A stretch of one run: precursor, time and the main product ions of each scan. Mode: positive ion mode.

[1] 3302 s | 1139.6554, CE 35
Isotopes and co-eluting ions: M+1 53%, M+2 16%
1010.5459|44
1053.6013|29
1081.6013|999
1082.5925|71
1111.5811|20
1121.6345|420
1122.8303|24

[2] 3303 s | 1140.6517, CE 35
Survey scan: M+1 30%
1010.5669|37
1011.6101|30
1053.6152|23
1054.6958|23
1081.6604|999
1082.6423|871
1083.6249|23
1111.6324|36
1112.5874|28
1121.6156|376
1122.6553|314

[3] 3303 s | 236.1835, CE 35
86.0842|999
87.1587|559

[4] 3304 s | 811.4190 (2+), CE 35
308.1438|20
665.8150|77
666.5378|72
679.8387|275
680.5892|251
681.5992|20
722.6714|111
723.5389|29
727.7870|46
736.6346|999
737.4869|137
738.1133|20
787.8392|71
788.5748|115
793.2151|62
794.1578|41
801.7650|56
994.3968|30
1065.5458|74
1066.5295|39
1164.5634|159
1165.5974|86
1166.5790|26
1221.5736|62
1222.5682|34

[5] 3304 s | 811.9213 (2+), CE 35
308.2383|27
666.1967|114
667.0641|55
680.2621|486
681.0820|213
723.0548|182
727.8541|35
728.6132|42
736.8516|999
737.5731|351
788.3843|165
789.1369|95
793.6880|96
794.5753|31
802.1631|67
994.5363|20
995.4879|37
1065.4302|36
1066.4744|82
1067.4949|31
1164.5498|81
1165.5690|189
1166.5681|69
1221.5894|36
1222.6252|74
1223.6180|36
1359.7119|22

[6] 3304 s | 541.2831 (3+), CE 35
491.3626|117
497.8879|40
509.7002|103
525.7550|41
679.8660|31
680.5414|21
736.5933|999
737.4572|52

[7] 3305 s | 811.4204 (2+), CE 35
308.2834|35
665.7733|76
666.5009|75
680.0645|517
681.1025|91
722.3510|76
723.0723|67
727.6269|35
728.5696|21
736.6031|999
737.5490|163
788.1304|208
789.1277|42
793.1214|62
793.8846|37
794.6316|21
801.3708|32
802.1665|33
994.4686|33
995.5573|23
1065.5016|76
1066.5659|41
1164.5212|158
1165.5623|88
1166.5935|42
1221.6257|53
1222.6577|52

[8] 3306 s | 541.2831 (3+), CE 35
491.4577|135
497.6730|21
509.7457|111
525.8919|43
680.1062|50
736.5862|999
737.4299|73

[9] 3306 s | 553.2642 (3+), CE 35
425.9146|129
451.3877|144
457.0762|216
460.8046|127
466.1949|87
468.0742|140
481.1856|168
489.9439|111
519.7117|88
527.6004|104
529.4708|141
532.3021|89
533.6148|210
538.2817|178
539.0367|95
541.8820|509
547.4470|107
575.4564|325
583.3418|81
622.0170|228
622.9882|76
630.4785|106
632.0080|552
639.2245|70
676.3133|204
677.0606|169
681.7125|157
682.4261|93
690.5620|999
691.3742|116
701.6042|211
702.4356|71
732.9324|180
733.6458|108
747.0466|151
821.0432|96

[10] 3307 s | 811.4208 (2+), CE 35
456.2667|29
665.7714|60
666.5864|72
680.1277|451
681.0286|89
722.3638|100
723.1458|78
727.7431|37
736.5916|999
737.5816|132
788.1664|188
789.0276|46
793.2264|68
794.2121|29
801.6454|61
994.5023|44
1065.4598|65
1066.5430|34
1164.5292|132
1165.5184|100
1166.5084|34
1221.5155|54
1222.5758|26

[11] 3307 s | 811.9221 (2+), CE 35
308.2620|21
666.2187|135
666.9153|47
680.2830|440
681.0075|186
723.0016|140
727.9282|35
728.7409|45
736.8738|999
737.5533|361
738.5320|21
788.5126|277
789.6389|39
793.7296|119
794.4788|27
801.9897|32
802.7012|51
994.5644|24
995.5667|31
1065.5774|31
1066.5358|72
1067.5090|35
1164.6360|96
1165.5916|148
1166.5522|70
1167.6750|22
1221.6028|27
1222.6063|73
1223.4592|24
1359.9756|22

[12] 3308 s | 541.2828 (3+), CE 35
491.3804|144
497.8889|32
509.7135|82
525.7982|70
679.8153|24
680.4403|21
736.5917|999
737.3922|68

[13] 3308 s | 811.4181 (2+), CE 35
308.2004|30
666.1385|127
667.0435|35
680.1281|463
681.0594|80
722.4380|85
723.1195|70
727.6877|37
728.6050|23
736.6108|999
737.5519|171
780.4268|22
788.0794|190
789.0467|58
792.9177|34
793.6617|51
794.5574|25
801.7415|41
994.4455|29
995.4805|21
1065.5757|75
1066.5428|36
1164.6263|157
1165.6069|99
1166.6361|39
1221.6443|71
1222.6232|32

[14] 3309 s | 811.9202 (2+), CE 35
666.2589|94
667.1116|78
671.5760|24
680.4420|633
681.5182|82
722.8679|125
723.6614|62
728.0463|81
729.0181|23
736.8116|999
737.5348|446
788.6038|228
789.5760|48
793.6888|118
794.5829|22
801.9407|20
802.6165|74
994.4504|23
995.4094|42
1065.5547|57
1066.5835|69
1067.6306|29
1164.5721|80
1165.5719|190
1166.5531|70
1221.6494|30
1222.6281|86
1223.6572|34
1359.7015|21

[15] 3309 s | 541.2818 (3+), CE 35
491.4575|159
497.8577|52
509.6984|86
525.7235|72
626.3863|22
679.9066|42
680.7469|24
736.6141|999
737.4709|111

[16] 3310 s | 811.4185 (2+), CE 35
308.1700|28
538.3566|22
555.2145|21
666.0685|156
666.9045|28
671.7606|21
679.9075|300
680.5392|305
681.5204|57
722.6146|134
723.7002|32
727.7523|34
728.3577|24
736.5544|999
737.5276|182
787.9631|108
788.5706|86
792.9027|52
793.6232|63
794.3560|39
801.6857|60
994.4599|41
1065.5013|77
1066.5559|35
1067.6145|21
1164.6177|188
1165.5402|125
1166.5952|42
1221.5183|73
1222.5222|45

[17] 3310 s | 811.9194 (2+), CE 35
308.1714|23
666.0203|41
666.6279|103
680.2585|422
680.9730|161
722.8242|90
723.6270|60
728.1973|60
736.8452|999
737.6368|365
788.4147|146
789.1283|93
793.5965|74
794.4152|49
802.2731|65
994.4629|30
995.5156|43
1065.5208|34
1066.5276|72
1067.6091|27
1164.5857|68
1165.5350|185
1166.5900|65
1221.5880|28
1222.5614|70
1223.6816|37

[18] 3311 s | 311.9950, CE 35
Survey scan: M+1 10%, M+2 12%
176.9940|55
179.0377|32
203.9512|233
206.0302|91
209.0297|40
210.0303|41
211.1449|51
241.9859|24
245.1814|39
246.0390|562
247.0956|145
248.0570|300
249.1426|40
268.9886|38
269.9548|513
281.9815|21
283.2037|130
284.0969|999

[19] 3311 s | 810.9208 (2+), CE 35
308.1642|21
456.3022|26
538.3542|26
666.0580|120
680.0858|549
680.9221|68
722.4662|100
723.1293|82
727.6495|48
736.5878|999
737.4476|117
788.0829|196
793.2104|71
793.9717|38
801.7021|36
994.4785|42
1065.5310|83
1066.6499|35
1164.5454|180
1165.5959|93
1166.4277|36
1221.5675|57
1222.5948|47

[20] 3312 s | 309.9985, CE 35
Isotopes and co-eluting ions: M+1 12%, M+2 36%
174.9087|30
177.1053|43
202.0945|94
204.0409|175
208.1696|45
209.1195|64
210.1295|29
211.1970|24
218.0197|22
240.0298|27
244.0724|284
246.0791|519
247.1508|86
267.9674|495
281.9770|999

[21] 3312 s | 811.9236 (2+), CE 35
308.1762|32
538.2001|23
665.9830|61
666.5955|119
671.7896|30
680.2374|442
681.0019|159
682.0044|21
723.0135|169
723.8992|21
728.1579|49
736.8371|999
737.5815|308
788.5361|231
789.4752|33
793.4812|49
794.1489|96
802.1366|84
994.3918|29
995.4341|38
1065.6290|54
1066.5334|78
1067.5070|22
1164.5381|65
1165.5620|171
1166.5874|62
1167.6588|21
1221.7231|28
1222.6179|77
1223.6179|23

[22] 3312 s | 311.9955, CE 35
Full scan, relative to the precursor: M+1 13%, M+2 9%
177.0523|70
204.0150|208
206.0889|85
208.1018|22
209.0714|32
210.1050|55
211.2009|62
227.0911|31
245.2240|43
246.0778|566
247.0949|115
248.0637|284
249.0469|31
269.9213|609
283.2977|98
284.0214|999

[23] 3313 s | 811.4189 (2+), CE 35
308.1418|24
439.2935|22
456.3030|20
666.1160|128
667.0151|33
680.1453|494
681.0782|96
722.7338|155
723.6040|22
727.7424|47
728.6565|27
736.5753|999
737.4839|202
788.1381|202
788.9502|50
793.2298|74
794.0733|43
801.7220|58
994.5058|27
1065.4836|76
1066.5089|56
1164.5520|173
1165.5134|111
1166.5179|33
1221.5291|62
1222.6309|67

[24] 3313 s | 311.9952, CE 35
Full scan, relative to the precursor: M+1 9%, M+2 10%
176.9861|48
179.0546|32
182.1216|21
203.9286|197
204.9395|22
205.9818|96
208.1608|21
209.1060|45
210.0257|60
211.0212|58
242.0174|27
245.1946|60
246.0707|579
247.0884|200
248.0393|310
249.1262|40
269.8912|567
283.0925|182
283.9936|999

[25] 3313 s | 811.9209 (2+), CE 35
308.2655|23
666.3227|125
667.2192|32
680.2474|349
681.0370|159
722.8173|97
723.6166|23
728.6146|38
736.8635|999
737.5736|383
788.3617|132
789.0256|112
793.6572|92
794.5916|43
802.1465|93
994.4351|26
995.4263|26
1065.4667|39
1066.5706|64
1067.5145|34
1164.6089|85
1165.5999|173
1166.6869|67
1221.5992|27
1222.6677|78
1223.6790|27

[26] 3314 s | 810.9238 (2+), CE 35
308.1409|36
456.2776|20
538.3661|22
666.0904|158
679.8737|326
680.5222|251
722.6436|164
727.6619|51
728.6104|22
736.5927|999
737.4033|125
788.1013|173
789.0521|50
792.7856|44
793.6000|93
801.6355|23
994.3609|38
995.5300|27
1065.4982|74
1066.5864|36
1164.5653|180
1165.6208|84
1166.7021|25
1221.5778|62
1222.6711|40

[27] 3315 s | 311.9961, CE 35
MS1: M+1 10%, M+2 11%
176.9714|52
179.0651|36
204.0393|170
206.0614|100
207.9880|20
209.1484|41
210.1360|38
211.1041|62
241.9920|21
246.0320|542
247.0636|106
248.0107|300
249.0860|45
269.9337|508
283.1556|66
284.0146|999

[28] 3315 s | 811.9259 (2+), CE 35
308.2336|29
456.2412|22
666.2788|129
667.1002|52
680.3259|512
681.0884|160
722.8723|145
723.6160|55
728.1023|69
736.8185|999
737.6146|338
788.3922|174
789.0655|92
793.6671|87
794.5692|45
802.1623|90
994.4438|21
995.5129|38
1065.4835|33
1066.5161|58
1067.4768|22
1164.6187|91
1165.5701|183
1166.6191|54
1221.6858|31
1222.6583|68
1223.6113|32

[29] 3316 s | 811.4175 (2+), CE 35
308.2813|25
456.2704|28
666.1757|102
666.9724|24
671.3337|28
680.1071|480
681.0258|128
722.6047|120
723.5161|21
727.7313|57
728.6290|22
736.5751|999
737.5656|166
788.0865|181
788.8862|49
793.1289|75
794.0045|53
801.4644|25
802.0688|53
994.5396|35
995.5655|24
1065.5034|74
1066.5245|42
1164.5533|160
1165.5651|97
1166.5203|45
1221.5403|65
1222.5945|47

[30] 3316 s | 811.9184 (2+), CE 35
666.2863|73
667.0439|41
680.2430|332
681.0832|133
722.9929|116
727.7525|25
728.5903|25
737.0091|999
738.0389|66
788.4113|130
789.1550|77
793.7686|72
802.1801|64
995.4965|23
1065.4727|20
1066.4460|59
1164.5342|67
1165.5612|130
1166.6042|42
1221.5458|23
1222.5754|58

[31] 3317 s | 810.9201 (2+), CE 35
308.2059|20
421.2305|20
666.0351|118
667.0381|30
679.8854|308
680.5280|229
722.5987|136
723.5875|21
727.8719|63
736.5974|999
737.4085|129
788.1835|150
789.0204|30
793.2018|58
794.0095|33
801.7139|27
994.4543|37
1065.4823|67
1066.5552|26
1164.5099|175
1165.5233|121
1221.6288|72
1222.6222|33

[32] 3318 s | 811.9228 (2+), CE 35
308.2771|21
666.3267|133
667.0879|49
671.5393|21
680.2560|433
681.0775|185
723.0920|173
727.7131|27
728.7382|47
736.8485|999
737.5775|374
788.3132|145
789.0220|94
793.2451|45
794.0598|94
802.1526|86
995.5850|39
996.6353|25
1065.5254|54
1066.4951|80
1067.4086|22
1164.5609|78
1165.5211|191
1166.5308|69
1221.7833|29
1222.7015|94
1223.6682|24

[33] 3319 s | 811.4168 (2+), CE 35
308.1985|34
666.0472|125
666.8904|38
679.8066|297
680.5373|316
722.6953|131
727.6804|43
728.5203|24
736.6185|999
737.4644|184
788.1363|190
789.1017|52
792.9012|23
793.6691|74
794.4556|24
801.6613|57
994.4268|45
1065.5232|68
1066.5476|40
1164.5675|188
1165.5726|104
1166.6033|28
1221.6101|72
1222.6499|61

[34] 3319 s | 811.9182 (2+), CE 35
308.1982|27
666.2350|117
667.1360|54
679.8669|95
680.5283|483
681.4662|45
722.9042|98
723.6544|52
727.9919|33
728.6467|35
736.8444|999
737.5781|333
788.5417|224
793.7219|80
794.5091|28
801.9151|30
802.5607|45
994.5339|26
995.5346|33
1065.6130|42
1066.5233|72
1067.4915|21
1164.6028|79
1165.5793|163
1166.5748|61
1221.5541|30
1222.5908|66
1223.6299|27

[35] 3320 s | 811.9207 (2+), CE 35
308.2425|28
456.2346|22
538.3661|23
666.2459|126
666.9838|52
680.4488|635
681.4066|40
722.8389|120
723.6238|51
728.1092|46
728.8820|21
736.7955|999
737.5627|452
788.5276|240
789.5072|23
793.7481|119
801.8654|41
802.5679|64
994.4081|25
995.4250|32
1065.5085|44
1066.5001|90
1067.4290|31
1164.5393|82
1165.5471|195
1166.6062|69
1221.5221|30
1222.6926|75
1223.6857|25

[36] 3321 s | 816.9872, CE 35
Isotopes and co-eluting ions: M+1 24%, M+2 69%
242.0964|54
244.1974|49
259.9632|21
343.9377|84
346.0880|174
347.8888|52
437.9487|313
438.9830|111
439.9615|999
441.0130|175
441.9925|479
443.1365|29
457.0450|47
457.7966|33
532.0624|29
534.0499|131
535.0955|31
536.0159|62
619.0552|77
621.0931|29
722.8777|33
780.2193|23

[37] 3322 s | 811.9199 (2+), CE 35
308.3099|23
665.8587|36
666.5781|128
680.3330|469
681.0891|170
722.9178|103
723.6161|56
728.1911|52
736.8241|999
737.5539|309
788.5656|243
789.5074|42
793.3849|32
794.0816|75
801.9400|37
802.5816|36
994.5611|23
995.5767|41
1065.6489|39
1066.5463|62
1067.5232|21
1164.7081|93
1165.6191|157
1166.6187|60
1221.6333|30
1222.5863|75
1223.6244|25
1359.7877|21

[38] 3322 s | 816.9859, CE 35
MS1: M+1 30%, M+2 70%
242.1499|70
244.1327|46
344.0296|90
345.0922|20
346.0576|148
347.0305|22
348.0226|69
437.9562|316
439.0081|133
440.0159|999
441.1277|214
442.0245|417
443.0882|26
457.4044|88
459.5312|34
531.9716|46
533.1371|34
533.9675|138
534.9299|21
535.9324|71
619.0969|60
620.1284|20
621.1542|35
722.8664|27

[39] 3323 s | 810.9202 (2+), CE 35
308.2812|28
538.4078|25
555.3376|22
665.9172|83
666.6321|76
679.9182|284
680.5375|263
722.3967|77
723.1307|93
727.7491|44
736.5751|999
737.4370|130
788.1000|170
789.0050|38
793.0275|56
794.0002|55
801.3833|21
994.5189|46
995.5750|21
1065.4918|80
1066.5425|47
1164.5194|192
1165.6077|97
1166.7246|26
1221.6494|85
1222.6147|43

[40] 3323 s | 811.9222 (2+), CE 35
308.2040|32
439.0336|23
666.5236|119
671.6790|22
680.2503|442
681.0797|188
722.8358|149
723.5522|57
728.1835|44
736.8397|999
737.5595|304
788.4122|165
789.0943|77
793.6766|86
794.5979|40
802.1788|90
995.5434|34
1065.5089|37
1066.4497|63
1164.6671|80
1165.5769|167
1166.6056|53
1221.7079|24
1222.5873|62
1223.6090|23

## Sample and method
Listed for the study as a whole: Allium tuberosum, Allium fistulosum x Allium tuberosum, Allium fistulosum, blank sample
Acquired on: LTQ-FT (Thermo Fisher Scientific)
This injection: tissue: leaf; organism: Allium tuberosum; cultivar: Kinumidori
Title: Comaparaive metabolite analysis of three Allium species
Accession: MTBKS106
